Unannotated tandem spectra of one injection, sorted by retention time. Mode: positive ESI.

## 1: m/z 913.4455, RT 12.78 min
peaks <- data.frame(mzs = c(70.0647, 112.0754, 183.0217, 278.0586, 294.0533, 339.2906, 421.2499, 426.0829, 480.3094, 485.1198, 486.1218, 503.1310, 504.1335, 608.3228, 609.3246, 636.3185, 637.3219, 695.3578, 723.3467, 895.4298, 911.4440, 913.4422),
  intensities = c(2, 2, 2, 2, 2, 4, 2, 2, 2, 12, 2, 14, 3, 11, 4, 20, 8, 4, 5, 2, 8, 100))

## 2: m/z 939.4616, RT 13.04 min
peaks <- data.frame(mzs = c(112.0752, 327.2895, 328.2920, 339.2885, 468.3065, 480.3080, 485.1200, 486.1232, 503.1316, 504.1348, 634.3386, 635.3398, 662.3340, 663.3380, 721.3685, 749.3632, 937.4495, 939.4578),
  intensities = c(2, 7, 3, 2, 5, 2, 12, 3, 16, 4, 8, 3, 16, 4, 3, 4, 17, 100))

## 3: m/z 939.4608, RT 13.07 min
peaks <- data.frame(mzs = c(70.0640, 112.0749, 327.2892, 328.2931, 371.0790, 447.2678, 468.3076, 469.3099, 485.1197, 486.1232, 503.1313, 504.1343, 634.3380, 635.3389, 660.3304, 662.3324, 663.3347, 721.3690, 749.3651, 750.3654, 937.4468, 939.4582),
  intensities = c(2, 2, 10, 3, 2, 2, 9, 2, 11, 3, 15, 3, 9, 3, 2, 18, 7, 3, 5, 2, 14, 100))

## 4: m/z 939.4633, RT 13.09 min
peaks <- data.frame(mzs = c(112.0750, 183.0211, 294.0560, 327.2895, 328.2920, 335.0801, 463.2607, 468.3080, 469.3126, 485.1209, 486.1232, 503.1313, 504.1332, 634.3382, 635.3441, 660.3292, 662.3326, 663.3359, 721.3687, 749.3661, 937.4523, 939.4583),
  intensities = c(2, 2, 2, 10, 4, 2, 2, 10, 5, 12, 2, 15, 4, 10, 4, 2, 19, 7, 3, 5, 13, 100))

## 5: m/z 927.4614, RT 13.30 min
peaks <- data.frame(mzs = c(112.0764, 327.2905, 468.3107, 485.1193, 503.1301, 622.3398, 650.3347, 651.3329, 709.3716, 737.3649, 925.4510, 927.4584),
  intensities = c(2, 5, 6, 10, 11, 8, 16, 5, 3, 5, 12, 100))

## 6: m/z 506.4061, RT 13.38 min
peaks <- data.frame(mzs = c(73.0283, 86.0963, 104.1068, 105.1099, 132.1017, 137.0455, 152.0566, 155.0104, 353.3057, 506.4050),
  intensities = c(2, 3, 100, 5, 19, 7, 10, 2, 4, 44))

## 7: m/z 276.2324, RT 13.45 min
peaks <- data.frame(mzs = c(91.0543, 105.0695, 121.0283, 149.0229, 276.2325),
  intensities = c(12, 4, 6, 100, 26))

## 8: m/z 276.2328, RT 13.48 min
peaks <- data.frame(mzs = c(83.0855, 91.0539, 105.0697, 121.0280, 131.0848, 149.0231, 259.2044, 276.2320),
  intensities = c(3, 22, 3, 5, 3, 100, 3, 44))

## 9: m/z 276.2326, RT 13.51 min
peaks <- data.frame(mzs = c(81.0698, 83.0861, 91.0540, 95.0861, 121.0280, 131.0846, 149.0232, 205.0844, 259.2048, 276.2315),
  intensities = c(2, 2, 19, 3, 4, 4, 100, 4, 5, 37))

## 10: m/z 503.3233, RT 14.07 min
peaks <- data.frame(mzs = c(81.0335, 127.0497, 137.0456, 138.0488, 152.0563),
  intensities = c(10, 3, 100, 6, 25))

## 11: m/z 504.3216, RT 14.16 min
peaks <- data.frame(mzs = c(81.0330, 137.0457, 138.0485, 152.0567, 153.0591, 254.2472),
  intensities = c(3, 61, 4, 100, 4, 14))

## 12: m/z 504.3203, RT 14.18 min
peaks <- data.frame(mzs = c(81.0329, 83.0860, 97.1006, 135.0293, 137.0459, 138.0456, 152.0566, 254.2480),
  intensities = c(3, 3, 3, 3, 52, 3, 100, 39))

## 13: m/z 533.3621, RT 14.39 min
peaks <- data.frame(mzs = c(133.0316, 150.0567, 152.0567, 179.0386, 256.2642, 416.2827),
  intensities = c(8, 6, 100, 11, 21, 22))

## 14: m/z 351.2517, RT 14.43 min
peaks <- data.frame(mzs = c(108.0804, 351.2499),
  intensities = c(6, 100))

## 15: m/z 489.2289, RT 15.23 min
peaks <- data.frame(mzs = c(105.0696, 106.0733, 119.0502, 249.1108),
  intensities = c(100, 5, 13, 10))

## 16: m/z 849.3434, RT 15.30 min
peaks <- data.frame(mzs = c(69.0332, 155.0700, 846.8536, 847.3644, 849.3413),
  intensities = c(9, 14, 16, 16, 100))

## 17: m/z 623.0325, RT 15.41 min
peaks <- data.frame(mzs = c(125.9920, 269.9370, 289.9424, 331.9552, 351.9592, 393.9701, 413.9784, 415.9733, 455.9874, 475.9940, 477.9896, 540.0076, 558.0155, 623.0317),
  intensities = c(18, 13, 25, 28, 24, 45, 28, 19, 27, 36, 40, 84, 29, 100))

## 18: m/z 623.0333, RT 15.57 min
peaks <- data.frame(mzs = c(125.9918, 269.9364, 289.9434, 290.9278, 291.9385, 329.9583, 331.9540, 333.9493, 351.9608, 353.9577, 393.9707, 395.9675, 413.9769, 415.9722, 455.9876, 457.9841, 475.9930, 477.9893, 540.0063, 541.0074, 558.0166, 623.0317),
  intensities = c(10, 13, 16, 11, 10, 10, 26, 9, 21, 9, 42, 9, 27, 23, 29, 9, 32, 46, 84, 10, 32, 100))

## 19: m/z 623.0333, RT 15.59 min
peaks <- data.frame(mzs = c(125.9917, 269.9372, 289.9437, 290.9268, 291.9388, 331.9547, 333.9503, 351.9605, 352.9450, 353.9581, 373.9643, 393.9710, 413.9772, 415.9725, 455.9872, 457.9856, 475.9943, 477.9896, 540.0062, 541.0111, 558.0172, 623.0314),
  intensities = c(12, 14, 17, 10, 11, 28, 11, 18, 9, 12, 9, 47, 29, 24, 31, 9, 38, 47, 92, 9, 30, 100))

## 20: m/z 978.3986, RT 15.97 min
peaks <- data.frame(mzs = c(69.0331, 155.0704, 241.1064, 975.9191, 976.4191, 978.3964),
  intensities = c(5, 17, 4, 18, 23, 100))

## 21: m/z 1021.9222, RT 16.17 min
peaks <- data.frame(mzs = c(69.0331, 155.0700, 156.0728, 1018.9343, 1019.4370, 1019.9415, 1021.9156),
  intensities = c(4, 18, 2, 12, 14, 9, 100))

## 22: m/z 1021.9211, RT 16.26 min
peaks <- data.frame(mzs = c(69.0329, 155.0703, 156.0728, 241.1078, 1018.9344, 1019.4348, 1019.9397, 1021.9152),
  intensities = c(4, 15, 2, 3, 14, 15, 11, 100))

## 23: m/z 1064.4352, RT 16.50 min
peaks <- data.frame(mzs = c(69.0331, 155.0701, 241.1075, 1061.9491, 1062.4602, 1064.4315),
  intensities = c(5, 18, 4, 15, 19, 100))

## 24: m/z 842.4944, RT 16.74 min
peaks <- data.frame(mzs = c(95.0859, 97.1018, 121.1007, 135.1174, 155.0112, 219.2118, 237.2215, 285.2430, 311.2581, 312.2616, 434.2681, 532.2446, 842.4919),
  intensities = c(3, 2, 2, 2, 7, 3, 4, 2, 100, 17, 6, 3, 38))

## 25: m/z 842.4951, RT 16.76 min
peaks <- data.frame(mzs = c(81.0694, 95.0859, 97.1012, 109.1017, 121.1013, 135.1170, 142.0262, 155.0102, 219.2104, 237.2222, 280.2636, 285.2424, 311.2586, 312.2620, 434.2656, 532.2453, 842.4921),
  intensities = c(2, 2, 3, 2, 3, 4, 3, 8, 3, 5, 3, 2, 100, 20, 5, 3, 39))

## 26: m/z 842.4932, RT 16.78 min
peaks <- data.frame(mzs = c(95.0856, 121.1011, 135.1169, 142.0266, 155.0101, 219.2115, 237.2216, 280.2640, 311.2585, 312.2621, 313.2646, 434.2682, 532.2434, 842.4919),
  intensities = c(2, 3, 3, 2, 7, 3, 5, 2, 100, 22, 2, 5, 4, 38))

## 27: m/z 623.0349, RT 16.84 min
peaks <- data.frame(mzs = c(125.9920, 269.9374, 287.9468, 289.9431, 290.9290, 291.9381, 311.9484, 329.9595, 331.9544, 333.9513, 351.9594, 353.9551, 393.9711, 413.9776, 415.9735, 455.9871, 475.9943, 477.9908, 540.0067, 541.0082, 558.0169, 623.0312),
  intensities = c(9, 13, 9, 17, 10, 10, 7, 8, 25, 9, 15, 10, 43, 26, 17, 26, 30, 40, 70, 9, 26, 100))

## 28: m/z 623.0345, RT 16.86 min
peaks <- data.frame(mzs = c(125.9915, 269.9359, 274.9322, 287.9480, 289.9437, 290.9273, 291.9386, 331.9536, 333.9500, 351.9611, 353.9552, 373.9644, 393.9705, 413.9766, 415.9733, 455.9879, 475.9949, 477.9886, 540.0057, 541.0088, 558.0163, 623.0316),
  intensities = c(13, 13, 9, 9, 19, 11, 11, 35, 11, 22, 9, 10, 48, 33, 24, 31, 35, 50, 84, 11, 33, 100))

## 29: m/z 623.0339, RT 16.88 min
peaks <- data.frame(mzs = c(125.9918, 269.9369, 289.9440, 290.9270, 291.9387, 311.9464, 329.9569, 331.9543, 333.9491, 351.9602, 352.9452, 353.9576, 393.9700, 413.9766, 415.9739, 455.9867, 475.9939, 477.9896, 540.0059, 541.0095, 558.0156, 623.0309),
  intensities = c(13, 10, 17, 10, 10, 9, 9, 29, 10, 14, 8, 10, 47, 25, 20, 33, 33, 43, 82, 11, 28, 100))

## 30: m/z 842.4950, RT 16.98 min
peaks <- data.frame(mzs = c(95.0860, 121.1016, 142.0260, 155.0107, 219.2112, 237.2212, 280.2639, 311.2585, 312.2623, 434.2674, 683.4641, 842.4928),
  intensities = c(2, 2, 2, 13, 2, 6, 3, 100, 20, 6, 4, 43))

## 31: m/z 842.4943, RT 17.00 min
peaks <- data.frame(mzs = c(83.0860, 95.0859, 97.1016, 121.1015, 135.1167, 142.0267, 155.0104, 219.2114, 237.2216, 280.2645, 311.2581, 312.2620, 434.2666, 683.4636, 842.4914),
  intensities = c(2, 3, 2, 2, 3, 3, 15, 3, 8, 4, 100, 20, 6, 4, 45))

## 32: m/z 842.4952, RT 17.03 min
peaks <- data.frame(mzs = c(121.1012, 135.1169, 142.0266, 155.0101, 219.2112, 237.2218, 280.2621, 311.2580, 312.2618, 313.2662, 434.2668, 683.4637, 842.4923),
  intensities = c(2, 3, 3, 16, 4, 7, 3, 100, 21, 2, 7, 4, 50))

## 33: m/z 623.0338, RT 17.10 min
peaks <- data.frame(mzs = c(125.9918, 267.9405, 269.9375, 289.9441, 290.9282, 291.9388, 329.9586, 331.9540, 351.9603, 352.9442, 353.9565, 373.9645, 393.9712, 413.9774, 415.9727, 455.9875, 475.9937, 477.9898, 540.0061, 541.0125, 558.0175, 623.0319),
  intensities = c(8, 7, 13, 14, 9, 11, 8, 25, 18, 8, 8, 8, 38, 21, 19, 29, 34, 43, 78, 11, 30, 100))

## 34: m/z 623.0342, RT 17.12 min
peaks <- data.frame(mzs = c(125.9915, 269.9373, 274.9325, 289.9433, 290.9275, 311.9466, 329.9584, 331.9539, 351.9604, 353.9558, 373.9647, 393.9710, 413.9769, 415.9729, 455.9874, 457.9832, 475.9931, 477.9900, 540.0056, 541.0076, 558.0167, 623.0311),
  intensities = c(10, 15, 10, 21, 11, 10, 11, 31, 22, 14, 11, 55, 34, 25, 34, 14, 36, 56, 93, 13, 34, 100))

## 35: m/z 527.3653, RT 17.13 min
peaks <- data.frame(mzs = c(130.0651, 131.0675, 184.1129, 186.1277, 187.1317, 342.2414, 527.3624),
  intensities = c(80, 7, 4, 100, 11, 7, 10))

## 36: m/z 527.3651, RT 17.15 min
peaks <- data.frame(mzs = c(130.0652, 131.0687, 184.1129, 186.1279, 187.1311, 342.2421, 525.3460, 527.3619),
  intensities = c(78, 6, 7, 100, 11, 7, 4, 9))

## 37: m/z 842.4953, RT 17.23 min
peaks <- data.frame(mzs = c(95.0855, 121.1007, 135.1165, 142.0262, 155.0103, 219.2124, 237.2217, 280.2641, 311.2582, 312.2620, 434.2667, 683.4624, 842.4905),
  intensities = c(2, 3, 2, 2, 13, 2, 7, 4, 100, 19, 5, 4, 48))

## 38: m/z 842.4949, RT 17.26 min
peaks <- data.frame(mzs = c(95.0864, 121.1015, 135.1168, 142.0282, 155.0107, 219.2115, 237.2213, 280.2636, 311.2585, 312.2618, 313.2659, 434.2673, 683.4642, 842.4927),
  intensities = c(2, 3, 2, 3, 18, 3, 7, 3, 100, 20, 3, 6, 5, 55))

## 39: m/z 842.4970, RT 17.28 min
peaks <- data.frame(mzs = c(121.1019, 142.0258, 155.0107, 219.2113, 237.2217, 280.2634, 311.2584, 312.2622, 434.2669, 683.4652, 842.4923),
  intensities = c(2, 2, 17, 3, 7, 3, 100, 22, 5, 5, 54))

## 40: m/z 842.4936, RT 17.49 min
peaks <- data.frame(mzs = c(81.0700, 142.0262, 155.0108, 237.2218, 311.2589, 312.2616, 434.2655, 683.4623, 842.4930),
  intensities = c(3, 4, 18, 7, 100, 19, 5, 4, 54))

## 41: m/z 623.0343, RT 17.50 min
peaks <- data.frame(mzs = c(125.9921, 269.9378, 289.9442, 290.9264, 291.9390, 311.9462, 329.9568, 331.9532, 333.9483, 351.9608, 353.9567, 393.9712, 395.9642, 413.9778, 415.9737, 455.9873, 457.9858, 475.9944, 477.9902, 540.0070, 558.0184, 623.0320),
  intensities = c(16, 17, 19, 12, 13, 9, 12, 33, 10, 22, 11, 52, 11, 28, 21, 31, 12, 29, 50, 85, 34, 100))

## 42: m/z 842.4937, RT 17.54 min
peaks <- data.frame(mzs = c(155.0106, 219.2095, 237.2210, 311.2595, 312.2622, 434.2664, 842.4924),
  intensities = c(19, 4, 9, 100, 19, 5, 53))

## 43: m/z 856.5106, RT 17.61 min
peaks <- data.frame(mzs = c(81.0707, 95.0859, 97.1008, 135.1178, 142.0248, 155.0103, 237.2204, 311.2582, 312.2613, 325.2741, 326.2774, 434.2660, 448.2813, 856.5082),
  intensities = c(5, 5, 6, 7, 5, 23, 7, 100, 18, 90, 20, 6, 7, 86))

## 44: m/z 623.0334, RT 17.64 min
peaks <- data.frame(mzs = c(125.9910, 269.9375, 289.9427, 290.9287, 291.9378, 311.9493, 329.9593, 331.9546, 333.9518, 351.9606, 373.9644, 393.9708, 413.9766, 415.9718, 455.9878, 475.9925, 477.9882, 479.4117, 480.4122, 540.0058, 558.0167, 623.0296),
  intensities = c(12, 16, 17, 9, 10, 12, 11, 26, 9, 16, 9, 43, 31, 20, 29, 31, 35, 11, 10, 78, 30, 100))

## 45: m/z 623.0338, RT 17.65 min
peaks <- data.frame(mzs = c(125.9916, 269.9372, 287.9484, 289.9443, 290.9281, 311.9484, 331.9538, 351.9604, 352.9456, 353.9554, 393.9702, 413.9773, 415.9726, 455.9881, 457.9847, 475.9942, 477.9894, 479.4091, 480.4125, 540.0062, 558.0169, 623.0314),
  intensities = c(14, 10, 11, 17, 13, 10, 31, 18, 11, 9, 45, 24, 19, 24, 10, 28, 41, 11, 10, 68, 29, 100))

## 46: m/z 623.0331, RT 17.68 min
peaks <- data.frame(mzs = c(125.9919, 269.9357, 289.9442, 290.9283, 291.9389, 311.9469, 312.3261, 331.9536, 333.9506, 351.9610, 353.9558, 373.9641, 393.9713, 413.9790, 415.9716, 455.9876, 475.9949, 477.9917, 480.4138, 540.0065, 558.0165, 623.0314),
  intensities = c(14, 13, 14, 11, 10, 10, 20, 26, 10, 20, 12, 10, 42, 25, 20, 34, 26, 43, 14, 80, 31, 100))

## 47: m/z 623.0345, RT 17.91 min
peaks <- data.frame(mzs = c(125.9912, 269.9362, 287.9485, 289.9437, 290.9279, 291.9387, 311.9484, 331.9557, 333.9507, 351.9599, 373.9639, 393.9720, 413.9768, 415.9716, 455.9883, 457.9824, 475.9941, 477.9893, 540.0062, 541.0097, 558.0174, 623.0322),
  intensities = c(12, 11, 9, 17, 9, 11, 8, 32, 8, 19, 8, 29, 29, 17, 27, 11, 30, 36, 74, 8, 21, 100))

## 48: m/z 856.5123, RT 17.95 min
peaks <- data.frame(mzs = c(81.0700, 109.1010, 121.1023, 130.0654, 135.1167, 142.0257, 155.0108, 184.1122, 186.1280, 219.2133, 237.2227, 251.2386, 264.1984, 311.2583, 312.2623, 325.2748, 326.2781, 434.2703, 448.2846, 672.4225, 697.4794, 856.5059),
  intensities = c(4, 4, 5, 7, 4, 4, 30, 7, 17, 4, 8, 6, 6, 100, 18, 75, 17, 5, 5, 11, 8, 89))

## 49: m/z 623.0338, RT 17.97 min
peaks <- data.frame(mzs = c(125.9917, 269.9378, 287.9491, 289.9432, 290.9287, 291.9405, 331.9542, 333.9499, 351.9607, 353.9572, 373.9655, 393.9713, 413.9777, 415.9727, 455.9878, 457.9828, 475.9945, 477.9885, 540.0056, 541.0086, 558.0170, 623.0318),
  intensities = c(8, 12, 7, 17, 10, 10, 24, 8, 17, 9, 7, 37, 23, 19, 23, 11, 29, 35, 69, 7, 24, 100))

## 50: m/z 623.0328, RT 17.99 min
peaks <- data.frame(mzs = c(125.9918, 269.9373, 287.9483, 289.9439, 290.9279, 291.9395, 311.9477, 331.9540, 333.9512, 351.9607, 353.9557, 373.9641, 393.9711, 413.9777, 415.9733, 455.9883, 457.9822, 475.9945, 477.9892, 540.0068, 558.0172, 623.0325),
  intensities = c(14, 13, 11, 19, 15, 11, 11, 35, 12, 24, 12, 11, 50, 31, 32, 36, 13, 37, 58, 98, 36, 100))

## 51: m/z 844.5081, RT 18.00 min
peaks <- data.frame(mzs = c(109.1014, 123.1161, 142.0265, 155.0106, 237.2221, 285.2437, 299.2578, 311.2588, 312.2614, 313.2745, 314.2780, 325.2746, 339.2913, 434.2680, 842.4929, 844.5086),
  intensities = c(5, 3, 5, 21, 7, 4, 9, 37, 6, 100, 17, 5, 7, 7, 14, 71))

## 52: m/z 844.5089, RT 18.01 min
peaks <- data.frame(mzs = c(81.0695, 83.0852, 95.0857, 123.1182, 142.0268, 155.0106, 219.2121, 237.2208, 299.2598, 311.2591, 312.2621, 313.2742, 314.2776, 339.2904, 434.2684, 685.4787, 842.4928, 844.5076),
  intensities = c(3, 3, 5, 3, 6, 20, 4, 6, 10, 34, 5, 100, 18, 7, 7, 5, 11, 68))

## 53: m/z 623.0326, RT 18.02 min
peaks <- data.frame(mzs = c(125.9913, 269.9380, 287.9493, 289.9435, 290.9302, 291.9385, 311.9492, 331.9545, 333.9504, 351.9596, 353.9555, 393.9713, 413.9764, 415.9720, 455.9888, 457.9828, 475.9938, 477.9903, 540.0058, 541.0117, 558.0172, 623.0322),
  intensities = c(14, 20, 13, 15, 12, 14, 12, 33, 13, 24, 11, 51, 27, 27, 34, 10, 42, 46, 88, 11, 38, 100))

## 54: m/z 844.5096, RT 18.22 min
peaks <- data.frame(mzs = c(95.0852, 98.9837, 109.1002, 142.0262, 155.0106, 237.2205, 239.2374, 280.2638, 299.2586, 311.2574, 312.2613, 313.2740, 314.2786, 339.2907, 434.2677, 685.4793, 842.4900, 844.5062),
  intensities = c(3, 3, 2, 3, 22, 8, 2, 3, 5, 19, 5, 100, 18, 3, 7, 7, 4, 66))

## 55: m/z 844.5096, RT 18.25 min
peaks <- data.frame(mzs = c(95.0855, 142.0278, 155.0105, 237.2211, 299.2574, 311.2583, 312.2632, 313.2737, 314.2774, 339.2889, 434.2645, 685.4789, 844.5074),
  intensities = c(2, 3, 21, 7, 5, 19, 4, 100, 20, 4, 7, 5, 64))

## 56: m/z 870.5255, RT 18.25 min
peaks <- data.frame(mzs = c(83.0858, 95.0854, 109.1017, 121.1004, 123.1181, 135.1168, 142.0278, 155.0104, 237.2209, 265.2518, 280.2644, 311.2584, 312.2603, 313.2735, 325.2735, 339.2903, 340.2924, 434.2680, 711.4955, 870.5225),
  intensities = c(3, 4, 5, 3, 3, 3, 6, 25, 9, 4, 5, 41, 6, 7, 7, 100, 27, 8, 7, 86))

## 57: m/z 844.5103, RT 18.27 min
peaks <- data.frame(mzs = c(95.0855, 109.1012, 142.0269, 155.0103, 237.2211, 299.2590, 311.2599, 313.2747, 314.2776, 434.2689, 685.4768, 844.5067),
  intensities = c(4, 5, 4, 23, 6, 4, 22, 100, 19, 7, 7, 62))

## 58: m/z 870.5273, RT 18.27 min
peaks <- data.frame(mzs = c(81.0703, 95.0857, 97.1010, 142.0261, 155.0114, 219.2115, 237.2206, 265.2529, 280.2634, 311.2580, 312.2629, 313.2729, 325.2743, 339.2892, 340.2929, 434.2687, 711.4943, 870.5230),
  intensities = c(4, 5, 5, 6, 25, 4, 7, 4, 5, 41, 8, 6, 9, 100, 28, 7, 7, 91))

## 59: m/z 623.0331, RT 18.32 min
peaks <- data.frame(mzs = c(125.9916, 212.2371, 269.9385, 274.9330, 289.9435, 291.9415, 329.9567, 331.9536, 333.9499, 351.9620, 353.9534, 393.9719, 413.9778, 415.9744, 455.9888, 457.9823, 475.9921, 477.9881, 540.0057, 541.0109, 558.0165, 623.0317),
  intensities = c(13, 12, 11, 10, 17, 10, 13, 31, 10, 21, 12, 45, 30, 23, 36, 12, 32, 35, 89, 11, 28, 100))

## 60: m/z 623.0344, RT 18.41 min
peaks <- data.frame(mzs = c(125.9913, 212.2377, 269.9369, 289.9436, 290.9252, 291.9402, 329.9567, 331.9546, 351.9601, 353.9567, 373.9644, 393.9714, 413.9765, 415.9723, 455.9861, 457.9814, 475.9945, 477.9883, 540.0058, 541.0068, 558.0160, 623.0311),
  intensities = c(14, 19, 8, 21, 9, 9, 8, 20, 18, 9, 10, 40, 19, 16, 24, 9, 29, 40, 67, 13, 26, 100))

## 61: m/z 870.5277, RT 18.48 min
peaks <- data.frame(mzs = c(95.0850, 109.1006, 142.0258, 155.0105, 186.1280, 237.2205, 311.2587, 312.2628, 313.2722, 325.2735, 339.2895, 340.2944, 434.2674, 711.4946, 870.5219),
  intensities = c(4, 3, 4, 23, 4, 7, 36, 6, 5, 9, 100, 20, 7, 6, 73))

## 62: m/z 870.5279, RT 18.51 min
peaks <- data.frame(mzs = c(95.0856, 121.1010, 142.0269, 155.0107, 186.1286, 237.2211, 280.2648, 311.2590, 312.2619, 313.2723, 325.2727, 339.2898, 340.2932, 434.2670, 870.5237),
  intensities = c(6, 4, 5, 27, 5, 10, 5, 36, 5, 5, 10, 100, 23, 6, 95))

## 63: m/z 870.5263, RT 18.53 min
peaks <- data.frame(mzs = c(83.0857, 95.0856, 109.1008, 135.1163, 142.0262, 155.0102, 186.1284, 237.2209, 280.2646, 311.2573, 312.2601, 325.2741, 339.2893, 340.2925, 434.2665, 711.4944, 870.5214),
  intensities = c(4, 5, 3, 3, 3, 25, 4, 8, 4, 35, 7, 11, 100, 20, 6, 8, 75))

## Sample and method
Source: Vibrio coralliilyticus
Mass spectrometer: impact II
This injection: extract: dried (lyophilized) material; material: bacterial culture from coral isolate
Keywords: microbeMAAST, Burkholderia, Virbrio
Repository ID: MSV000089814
